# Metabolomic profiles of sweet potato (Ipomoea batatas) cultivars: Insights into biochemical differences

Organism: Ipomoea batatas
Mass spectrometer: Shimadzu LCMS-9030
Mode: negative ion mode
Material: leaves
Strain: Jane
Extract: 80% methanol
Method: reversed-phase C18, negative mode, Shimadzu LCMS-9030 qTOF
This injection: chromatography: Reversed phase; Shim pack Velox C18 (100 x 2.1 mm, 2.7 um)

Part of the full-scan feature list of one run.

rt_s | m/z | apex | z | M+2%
217 | 427.125 | 1.4e3 | - | -
217 | 401.144 | 1.2e3 | - | -
217 | 531.693 | 1.1e3 | - | -
217 | 468.283 | 1.1e3 | - | -
218 | 353.200 | 2.8e3 | - | -
218 | 321.102 | 2.2e3 | - | -
218 | 455.099 | 1.6e3 | 1 | -
218 | 305.106 | 1.2e3 | - | -
218 | 532.604 | 1.0e3 | - | -
218 | 532.711 | 1.0e3 | - | -
218 | 532.019 | 1.1e3 | - | -
218 | 531.225 | 1.1e3 | - | -
218 | 532.765 | 9.6e2 | - | -
218 | 898.215 | 1.7e3 | - | -
218 | 633.144 | 1.2e3 | - | -
218 | 390.175 | 1.1e3 | - | -
218 | 777.262 | 9.9e2 | - | -
218 | 839.223 | 9.8e2 | - | -
219 | 775.342 | 3.5e3 | 1 | -
219 | 797.323 | 2.4e3 | 1 | -
219 | 866.206 | 2.1e3 | - | -
219 | 853.224 | 1.7e3 | - | -
219 | 367.013 | 1.6e3 | - | -
219 | 763.242 | 1.3e3 | - | -
219 | 734.169 | 1.2e3 | - | -
219 | 741.263 | 1.2e3 | - | -
219 | 752.184 | 1.1e3 | - | -
219 | 851.207 | 1.1e3 | 1 | -
219 | 739.304 | 1.0e3 | - | -
219 | 429.236 | 1.0e3 | - | -
219 | 651.270 | 1.0e3 | - | -
219 | 755.205 | 9.7e2 | - | -
219 | 577.156 | 1.6e3 | 1 | -
219 | 623.156 | 1.4e3 | - | -
219 | 531.673 | 1.3e3 | - | -
219 | 691.153 | 1.2e3 | - | -
219 | 278.104 | 1.0e3 | - | -
219 | 767.240 | 1.8e3 | - | -
219 | 491.139 | 1.7e3 | - | -
219 | 387.379 | 1.4e3 | 3 | -
219 | 423.142 | 1.3e3 | - | -
219 | 387.690 | 1.2e3 | - | -
219 | 456.157 | 1.2e3 | - | -
219 | 691.266 | 1.1e3 | - | -
219 | 531.415 | 1.1e3 | - | -
219 | 896.200 | 9.7e2 | - | -
219 | 353.198 | 1.6e3 | - | -
219 | 759.261 | 1.5e3 | - | -
219 | 469.143 | 1.5e3 | - | -
219 | 941.270 | 1.2e3 | 1 | -
219 | 708.127 | 1.1e3 | - | -
220 | 643.044 | 2.4e3 | 1 | -
220 | 307.080 | 1.3e3 | - | -
220 | 503.178 | 1.3e3 | - | -
220 | 896.212 | 1.2e3 | - | -
220 | 319.141 | 1.2e3 | - | -
220 | 638.246 | 1.1e3 | - | -
220 | 379.068 | 2.0e3 | - | -
220 | 473.131 | 1.9e3 | - | -
220 | 733.163 | 1.5e3 | - | -
220 | 472.154 | 1.3e3 | - | -
220 | 753.184 | 1.0e3 | - | -
220 | 341.091 | 2.0e3 | - | -
220 | 523.117 | 1.7e3 | - | -
220 | 626.188 | 1.2e3 | - | -
220 | 755.191 | 1.1e3 | - | -
220 | 835.214 | 3.5e3 | 1 | -
220 | 836.197 | 2.6e3 | - | -
220 | 747.176 | 1.3e3 | - | -
220 | 532.215 | 1.1e3 | 2 | -
220 | 604.167 | 1.0e3 | - | -
220 | 755.279 | 2.8e3 | 1 | -
220 | 759.268 | 1.3e3 | - | -
220 | 622.154 | 1.1e3 | - | -
220 | 690.146 | 1.1e3 | - | -
220 | 621.146 | 1.1e3 | - | -
220 | 915.221 | 1.0e3 | - | -
220 | 727.247 | 9.4e2 | - | -
221 | 372.102 | 2.2e3 | 1 | -
221 | 657.188 | 1.2e3 | - | -
221 | 531.633 | 1.1e3 | - | -
221 | 532.261 | 3.1e3 | - | -
221 | 206.082 | 2.8e3 | - | -
221 | 629.089 | 2.4e3 | - | -
221 | 740.189 | 1.4e3 | - | -
221 | 618.185 | 1.2e3 | - | -
221 | 531.793 | 1.1e3 | - | -
221 | 735.215 | 2.4e3 | 1 | -
221 | 739.189 | 2.3e3 | 1 | -
221 | 619.169 | 1.9e3 | 1 | -
221 | 781.218 | 1.0e3 | - | -
221 | 780.206 | 1.0e3 | - | -
221 | 999.220 | 3.6e3 | - | -
221 | 435.094 | 1.7e3 | - | -
221 | 678.151 | 1.6e3 | - | -
221 | 601.136 | 1.5e3 | - | -
221 | 207.051 | 1.2e3 | - | -
221 | 757.195 | 1.0e3 | - | -
221 | 721.205 | 9.8e2 | - | -
222 | 365.052 | 3.6e3 | 1 | -
